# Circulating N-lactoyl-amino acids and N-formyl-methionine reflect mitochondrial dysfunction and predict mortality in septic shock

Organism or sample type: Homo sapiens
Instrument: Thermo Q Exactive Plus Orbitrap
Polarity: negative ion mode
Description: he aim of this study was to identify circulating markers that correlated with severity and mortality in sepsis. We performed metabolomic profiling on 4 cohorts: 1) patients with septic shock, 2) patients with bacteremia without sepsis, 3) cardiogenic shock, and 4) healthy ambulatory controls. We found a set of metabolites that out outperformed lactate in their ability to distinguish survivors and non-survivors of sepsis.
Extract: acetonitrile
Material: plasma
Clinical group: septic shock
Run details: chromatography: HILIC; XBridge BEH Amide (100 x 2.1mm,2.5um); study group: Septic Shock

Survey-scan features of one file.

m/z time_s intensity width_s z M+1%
295.228 87 7.5e5 6 1 20
211.171 87 6.5e5 6 - -
450.130 87 5.5e5 5 - -
431.317 87 4.2e5 9 - -
293.213 87 3.7e5 6 - -
126.017 87 2.9e5 9 - -
207.012 87 2.8e5 5 - -
419.208 87 2.4e5 3 - -
187.007 87 2.2e5 3 - -
223.134 87 2.1e5 3 - -
443.175 87 1.9e5 7 - -
99.045 87 1.8e5 5 - -
146.061 87 1.8e5 5 - -
79.957 87 1.8e5 5 - -
253.065 87 1.7e5 5 - -
190.051 87 1.3e5 6 - -
321.244 87 1.1e5 6 - -
179.038 87 1.1e5 17 - -
555.442 87 8.4e4 8 - -
225.070 88 7.6e5 8 2 19
269.212 88 7.1e5 7 1 22
156.067 88 5.5e5 5 - -
892.607 88 5.0e5 6 1 62
185.155 88 4.8e5 5 - -
395.120 88 4.8e5 5 - -
267.197 88 4.1e5 7 - -
212.075 88 3.5e5 116 - -
336.136 88 3.1e5 5 - -
291.125 88 2.8e5 5 - -
493.211 88 2.7e5 5 - -
103.004 88 2.0e5 5 - -
319.228 88 1.2e5 6 - -
245.020 88 1.0e5 5 - -
227.129 88 1.0e5 8 - -
155.062 88 9.6e4 9 - -
508.282 88 9.6e4 5 - -
476.248 88 8.7e4 5 - -
209.155 88 7.4e4 6 - -
223.098 90 6.2e5 7 - -
287.223 90 2.9e5 8 - -
149.134 90 2.4e5 5 - -
329.176 90 2.2e5 7 - -
852.612 90 1.9e5 5 1 59
181.124 90 1.6e5 8 - -
226.068 90 8.1e4 5 - -
337.238 90 8.1e4 7 - -
260.024 91 8.0e5 8 - -
593.479 91 7.8e5 8 1 40
221.155 91 7.6e5 8 1 14
823.561 91 5.7e5 6 1 46
595.495 91 4.9e5 7 1 42
838.560 91 4.8e5 7 1 48
137.024 91 3.6e5 9 - -
243.197 91 3.5e5 10 - -
309.171 91 2.9e5 7 - -
331.192 91 2.7e5 6 - -
573.453 91 2.5e5 8 1 39
575.469 91 2.2e5 8 1 40
494.231 91 2.2e5 5 - -
851.594 91 1.9e5 7 - -
282.208 91 1.9e5 6 - -
425.140 91 1.8e5 5 - -
473.364 91 1.6e5 8 - -
463.143 91 1.5e5 7 - -
105.795 91 1.4e5 5 - -
404.208 91 1.3e5 5 - -
373.275 91 1.2e5 6 - -
265.181 91 1.2e5 6 - -
679.414 91 1.2e5 5 - -
510.186 91 1.1e5 5 - -
577.483 91 1.0e5 7 - -
162.020 91 9.3e4 5 - -
163.113 91 6.7e4 7 - -
774.544 92 6.8e5 5 1 43
772.529 92 5.8e5 6 1 55
482.295 92 5.7e5 8 1 31
788.522 92 4.4e5 5 - -
191.108 92 4.1e5 10 - -
508.189 92 3.2e5 7 - -
776.559 92 2.8e5 5 - -
220.147 92 2.6e5 6 - -
591.463 92 2.6e5 7 1 44
519.406 92 1.7e5 8 - -
705.431 92 1.3e5 5 - -
255.133 92 1.3e5 8 - -
447.350 92 1.2e5 5 - -
830.589 92 1.1e5 5 - -
521.422 92 9.5e4 6 - -
257.213 92 8.3e4 6 - -
269.140 92 6.8e4 5 - -
280.611 93 5.6e5 5 - -
814.561 93 5.0e5 7 1 51
155.071 93 4.9e5 8 - -
385.169 93 4.6e5 10 1 21
284.223 93 4.4e5 5 - -
429.301 93 4.1e5 6 - -
90.734 93 3.4e5 6 - -
293.630 93 3.1e5 6 - -
147.118 93 3.0e5 7 - -
517.390 93 1.9e5 7 - -
